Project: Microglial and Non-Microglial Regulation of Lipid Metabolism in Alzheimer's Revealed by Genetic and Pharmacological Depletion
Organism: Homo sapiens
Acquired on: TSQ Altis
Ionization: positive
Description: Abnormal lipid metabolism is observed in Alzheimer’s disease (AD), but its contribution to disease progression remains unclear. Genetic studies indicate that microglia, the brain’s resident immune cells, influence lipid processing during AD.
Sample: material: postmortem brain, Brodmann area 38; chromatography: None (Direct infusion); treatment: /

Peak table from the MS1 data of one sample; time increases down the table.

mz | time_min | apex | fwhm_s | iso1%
884.1 | 5.53 | 2.3e5 | 12 | -
982.2 | 5.53 | 2.3e5 | 14 | -
880.6 | 5.53 | 2.3e5 | 7 | -
918.4 | 5.53 | 2.2e5 | 13 | -
729.1 | 5.53 | 2.1e5 | 8 | -
972.9 | 5.53 | 2.1e5 | 14 | -
956.6 | 5.53 | 2.0e5 | 10 | -
969.4 | 5.53 | 1.6e5 | 10 | -
672.4 | 5.54 | 2.7e5 | 11 | -
980.5 | 5.54 | 2.1e5 | 75 | -
922.9 | 5.54 | 2.0e5 | 26 | -
942.5 | 5.56 | 2.4e5 | 63 | -
825.0 | 5.56 | 2.4e5 | 14 | -
984.8 | 5.56 | 2.0e5 | 8 | -
953.7 | 5.56 | 2.0e5 | 9 | -
623.9 | 5.57 | 2.6e5 | 9 | -
971.7 | 5.57 | 2.4e5 | 14 | -
948.4 | 5.57 | 2.1e5 | 16 | -
966.1 | 5.57 | 2.0e5 | 25 | -
977.2 | 5.57 | 1.4e5 | 8 | -
611.9 | 5.58 | 2.7e5 | 12 | -
613.1 | 5.58 | 2.6e5 | 6 | -
979.0 | 5.58 | 2.2e5 | 42 | -
851.3 | 5.58 | 2.2e5 | 4 | -
985.3 | 5.58 | 2.0e5 | 17 | -
836.2 | 5.60 | 2.4e5 | 11 | -
870.4 | 5.60 | 2.4e5 | 38 | -
886.0 | 5.60 | 2.2e5 | 8 | -
904.8 | 5.60 | 2.0e5 | 51 | -
872.3 | 5.60 | 2.0e5 | 18 | -
973.2 | 5.60 | 2.0e5 | 38 | -
919.4 | 5.60 | 2.0e5 | 32 | -
881.0 | 5.60 | 1.9e5 | 9 | -
995.6 | 5.60 | 1.7e5 | 14 | -
906.6 | 5.61 | 2.4e5 | 294 | -
899.1 | 5.61 | 2.4e5 | 18 | -
993.7 | 5.61 | 2.0e5 | 20 | -
934.0 | 5.61 | 1.5e5 | 6 | -
874.5 | 5.62 | 2.0e5 | 6 | -
991.5 | 5.62 | 2.0e5 | 14 | -
970.0 | 5.62 | 1.9e5 | 10 | -
950.0 | 5.62 | 1.5e5 | 6 | -
840.0 | 5.64 | 2.6e5 | 4 | -
941.7 | 5.64 | 2.4e5 | 4 | -
996.7 | 5.64 | 2.3e5 | 26 | -
989.5 | 5.64 | 2.2e5 | 22 | -
953.3 | 5.65 | 2.5e5 | 10 | -
993.4 | 5.65 | 2.5e5 | 23 | -
918.7 | 5.65 | 2.4e5 | 42 | -
667.7 | 5.65 | 2.2e5 | 8 | -
943.2 | 5.66 | 1.9e5 | 6 | -
861.5 | 5.68 | 2.6e5 | 22 | -
937.8 | 5.68 | 2.6e5 | 19 | -
606.8 | 5.68 | 2.3e5 | 15 | -
932.7 | 5.68 | 2.0e5 | 24 | -
909.9 | 5.68 | 2.0e5 | 14 | -
939.1 | 5.68 | 1.8e5 | 24 | -
608.6 | 5.68 | 1.4e5 | 4 | -
690.4 | 5.69 | 2.7e5 | 34 | -
972.6 | 5.69 | 2.2e5 | 26 | -
902.0 | 5.69 | 2.2e5 | 22 | -
967.4 | 5.69 | 2.2e5 | 20 | -
921.3 | 5.69 | 1.6e5 | 6 | -
883.8 | 5.70 | 2.6e5 | 6 | -
905.8 | 5.70 | 2.3e5 | 21 | -
922.0 | 5.70 | 2.1e5 | 17 | -
885.6 | 5.70 | 2.0e5 | 4 | -
926.8 | 5.70 | 1.9e5 | 47 | -
989.1 | 5.70 | 1.9e5 | 7 | -
619.6 | 5.72 | 2.5e5 | 25 | -
952.6 | 5.72 | 2.2e5 | 50 | -
955.2 | 5.73 | 2.5e5 | 6 | -
721.1 | 5.73 | 2.3e5 | 8 | -
602.7 | 5.73 | 2.3e5 | 8 | -
984.1 | 5.73 | 2.1e5 | 3 | -
857.6 | 5.74 | 2.4e5 | 292 | -
905.3 | 5.74 | 2.2e5 | 21 | -
960.5 | 5.74 | 1.9e5 | 24 | -
697.9 | 5.76 | 2.6e5 | 5 | -
915.2 | 5.76 | 2.6e5 | 14 | -
917.8 | 5.76 | 2.1e5 | 30 | -
967.7 | 5.76 | 1.9e5 | 27 | -
894.2 | 5.76 | 1.9e5 | 12 | -
853.1 | 5.77 | 2.3e5 | 3 | -
892.9 | 5.77 | 2.1e5 | 20 | -
604.8 | 5.77 | 2.0e5 | 13 | -
908.1 | 5.77 | 1.9e5 | 10 | -
979.5 | 5.77 | 1.9e5 | 26 | -
923.5 | 5.78 | 2.3e5 | 30 | -
995.2 | 5.78 | 2.1e5 | 29 | -
997.8 | 5.78 | 2.0e5 | 38 | -
956.3 | 5.80 | 2.1e5 | 15 | -
949.3 | 5.80 | 1.9e5 | 6 | -
983.5 | 5.80 | 1.5e5 | 5 | -
659.3 | 5.81 | 2.7e5 | 5 | -
644.4 | 5.81 | 2.2e5 | 18 | -
987.9 | 5.81 | 1.7e5 | 23 | -
862.1 | 5.81 | 1.5e5 | 4 | -
685.2 | 5.82 | 2.6e5 | 20 | -
912.9 | 5.82 | 2.4e5 | 14 | -
